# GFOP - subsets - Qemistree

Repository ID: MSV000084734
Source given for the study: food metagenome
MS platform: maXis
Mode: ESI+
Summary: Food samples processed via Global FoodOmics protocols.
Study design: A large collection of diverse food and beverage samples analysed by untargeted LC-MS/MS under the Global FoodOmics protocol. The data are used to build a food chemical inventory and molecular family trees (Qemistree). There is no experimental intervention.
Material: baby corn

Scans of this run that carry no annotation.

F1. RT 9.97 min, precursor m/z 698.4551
        m/z  Intensität
-----------------------
     87.045           3
    263.234           3
    577.527           2
    597.484           3
    599.506           7
    600.521           2
    601.516           8
    603.536          12
    604.544           4
    675.449           6
    675.956           4
    676.464           2
    698.450         100

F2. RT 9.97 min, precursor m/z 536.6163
        m/z  Intensität
-----------------------
    270.316           4
    282.281           8
    426.801           3
    534.596           5
    536.614         100

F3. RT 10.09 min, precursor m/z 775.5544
        m/z  Intensität
-----------------------
    115.075           5
    117.091          17
    175.133          14
    184.073         100
    185.079           7
    186.127           6
    233.176           7
    291.216           4
    313.200           9
    331.210           6
    389.252          13
    390.252           4
    447.292          15
    448.294           8
    503.310           5
    505.338          10
    545.371           5
    563.379          12
    564.379           4
    603.531          10
    621.421          17
    631.568          14
    632.564          10
    679.465           5
    737.503           8

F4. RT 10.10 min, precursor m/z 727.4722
        m/z  Intensität
-----------------------
    626.514           4
    629.555           9
    630.558           6
    704.488           3
    704.959           4
    705.477           3
    725.503           3
    727.473         100

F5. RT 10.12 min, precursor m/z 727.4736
        m/z  Intensität
-----------------------
     87.047           3
    341.196           2
    629.551           4
    704.465           5
    704.972           3
    725.452           3
    727.473         100

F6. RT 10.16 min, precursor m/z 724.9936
        m/z  Intensität
-----------------------
    120.968          78
    603.539          88
    625.513          71
    704.469          80
    704.970         100
    723.478          79

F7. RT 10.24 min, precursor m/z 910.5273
        m/z  Intensität
-----------------------
    303.988           4
    305.982         100
    306.982          14
    307.979           5
    605.542           3
    907.772           7
    908.762           4
    910.524          57

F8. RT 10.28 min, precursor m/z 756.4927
        m/z  Intensität
-----------------------
    184.073          57
    195.004           3
    733.483           3
    733.991           3
    756.492         100

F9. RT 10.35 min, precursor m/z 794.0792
        m/z  Intensität
-----------------------
    184.074         100
    185.077          31
    186.078          14
    790.623          16
    791.628           6

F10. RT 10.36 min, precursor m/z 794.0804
        m/z  Intensität
-----------------------
    184.074         100
    185.077          27
    186.079          14
    790.628          12
    791.628           5

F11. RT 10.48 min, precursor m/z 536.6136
        m/z  Intensität
-----------------------
    270.314           4
    281.297           2
    282.278          11
    283.287           3
    299.304           3
    363.172           3
    364.178           3
    426.797           3
    534.602           6
    536.614         100

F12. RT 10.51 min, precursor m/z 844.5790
        m/z  Intensität
-----------------------
    117.092           2
    157.112           2
    184.074           3
    186.125           2
    215.149           1
    313.196           2
    447.295           1
    505.340           2
    621.418           3
    679.470           2
    700.642           1
    737.509           2
    795.546           1
    844.582         100

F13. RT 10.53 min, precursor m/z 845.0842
        m/z  Intensität
-----------------------
    117.094           1
    157.104           1
    175.134           2
    184.074           2
    389.255           1
    447.301           3
    505.328           1
    563.384           2
    564.381           1
    621.417           2
    622.418           1
    679.461           1
    680.470           1
    737.507           1
    843.572           8
    845.083         100

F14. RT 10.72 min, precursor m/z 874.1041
        m/z  Intensität
-----------------------
    117.092           2
    175.132           2
    184.073           3
    186.124           4
    389.254           2
    447.301           2
    621.416           2
    737.505           2
    796.552           2
    810.594           2
    872.488           2
    872.594          13
    874.107         100

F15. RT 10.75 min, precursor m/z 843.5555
        m/z  Intensität
-----------------------
     87.045           2
    184.074           2
    200.121           1
    359.207           1
    417.246           2
    475.290           2
    533.331           2
    591.371           2
    649.428           2
    707.467           2
    765.502           1
    821.067           1
    823.531           1
    843.557         100

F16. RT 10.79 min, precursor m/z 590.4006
        m/z  Intensität
-----------------------
    310.315           8
    587.546          17
    590.401         100

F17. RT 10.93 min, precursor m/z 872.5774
        m/z  Intensität
-----------------------
     87.046           2
     99.080           1
    200.121           3
    203.127           1
    229.142           1
    359.198           1
    417.251           2
    475.292           3
    533.335           3
    575.501           1
    591.375           2
    592.380           1
    613.484           1
    614.487           1
    649.430           1
    650.411           1
    707.424           1
    707.463           1
    765.508           2
    766.499           1
    823.542           3
    824.546           2
    849.577           3
    850.068           1
    850.574           1
    851.092           1
    870.099           2
    870.602           1
    872.579         100

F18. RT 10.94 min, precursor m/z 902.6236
        m/z  Intensität
-----------------------
    117.090           3
    157.103           2
    157.123           2
    175.133           2
    186.126           4
    389.243           2
    447.297           2
    505.326           2
    563.380           2
    621.417           2
    679.454           2
    737.495           2
    795.539           2
    853.599           2
    902.624         100

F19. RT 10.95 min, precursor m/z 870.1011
        m/z  Intensität
-----------------------
     87.045          66
    175.137          50
    184.075          63
    203.124          90
    229.143          90
    417.252          59
    475.292          56
    533.329          96
    575.504          58
    577.521          47
    591.370          98
    605.546          47
    613.475          47
    649.411          94
    707.463         100
    765.500          45
    766.501          64
    823.564          90
    849.575          75

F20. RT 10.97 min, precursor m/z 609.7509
        m/z  Intensität
-----------------------
    174.074           6
    284.297          10
    310.311           7
    467.308           5
    563.564           6
    607.532           8
    609.749         100

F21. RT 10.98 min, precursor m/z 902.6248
        m/z  Intensität
-----------------------
    117.092           2
    244.159           2
    389.249           2
    447.293           2
    505.331           1
    563.374           2
    621.425           2
    679.462           2
    737.499           2
    853.576           1
    902.623         100

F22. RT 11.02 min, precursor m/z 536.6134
        m/z  Intensität
-----------------------
    270.315           5
    281.294           6
    282.281          36
    283.289           4
    299.303           8
    307.113           4
    363.173          10
    364.177           3
    381.800           5
    534.603           5
    536.614         100

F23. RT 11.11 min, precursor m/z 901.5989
        m/z  Intensität
-----------------------
     87.043           2
     99.081           1
    117.092           1
    157.125           1
    177.118           1
    200.126           2
    215.168           1
    417.244           2
    475.290           3
    533.334           3
    577.532           1
    591.373           3
    592.378           2
    649.419           2
    707.443           1
    765.508           1
    823.540           2
    878.590           1
    879.101           2
    899.116           1
    899.645           1
    901.599         100

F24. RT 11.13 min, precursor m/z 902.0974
        m/z  Intensität
-----------------------
    229.140           1
    261.171           1
    399.244           1
    417.248           2
    475.284           2
    533.328           2
    591.372           2
    649.414           2
    707.445           2
    765.501           1
    766.499           2
    823.547           1
    879.082           1
    899.119           2
    899.629           2
    900.115           1
    902.100         100

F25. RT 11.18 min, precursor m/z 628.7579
        m/z  Intensität
-----------------------
    447.296           5
    563.378           4
    628.760         100

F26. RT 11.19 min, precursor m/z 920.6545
        m/z  Intensität
-----------------------
     87.045           6
    117.091          11
    157.122           7
    175.133          20
    177.117           7
    186.127          15
    215.150           5
    233.176           8
    389.250          11
    447.301          12
    505.339          10
    563.388           8
    603.530          10
    621.418          17
    639.494           5
    679.461           7
    680.457          10
    737.495          13
    738.516           6
    795.551           6
    796.549           9
    853.578           9
    854.591           8
    912.626           6
    917.127          10
    917.727         100
    918.732          64

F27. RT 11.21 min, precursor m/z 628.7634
        m/z  Intensität
-----------------------
    625.298           3
    625.392           5
    628.762         100

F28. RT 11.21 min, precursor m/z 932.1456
        m/z  Intensität
-----------------------
    175.133           2
    491.381           2
    563.370           2
    603.533           6
    604.539           4
    605.530           2
    621.408           2
    679.451           2
    737.506           2
    738.502           2
    795.543           3
    917.715           3
    930.623          23
    932.146         100

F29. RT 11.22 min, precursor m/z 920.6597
        m/z  Intensität
-----------------------
     99.081           8
    117.091          12
    157.102           8
    175.134          13
    186.126           6
    200.124           6
    233.174          16
    317.212           7
    321.242           7
    389.253          10
    417.249           6
    447.293          12
    475.295           6
    505.347           8
    533.326           6
    563.378          15
    591.375           5
    603.528          15
    621.423           9
    622.416           5
    638.487           5
    679.465          17
    737.512          13
    795.550          15
    796.552           7
    853.578           8
    854.600           7
    911.642          11
    917.627           6
    917.724         100
    918.727          70

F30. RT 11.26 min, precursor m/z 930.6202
        m/z  Intensität
-----------------------
     87.047           2
     99.080           2
    200.119           4
    229.141           2
    233.165           2
    475.299           2
    491.380           2
    533.324           3
    577.516           2
    591.363           3
    603.538           7
    604.541           4
    649.415           3
    707.456           3
    708.458           2
    928.141           2
    930.620         100
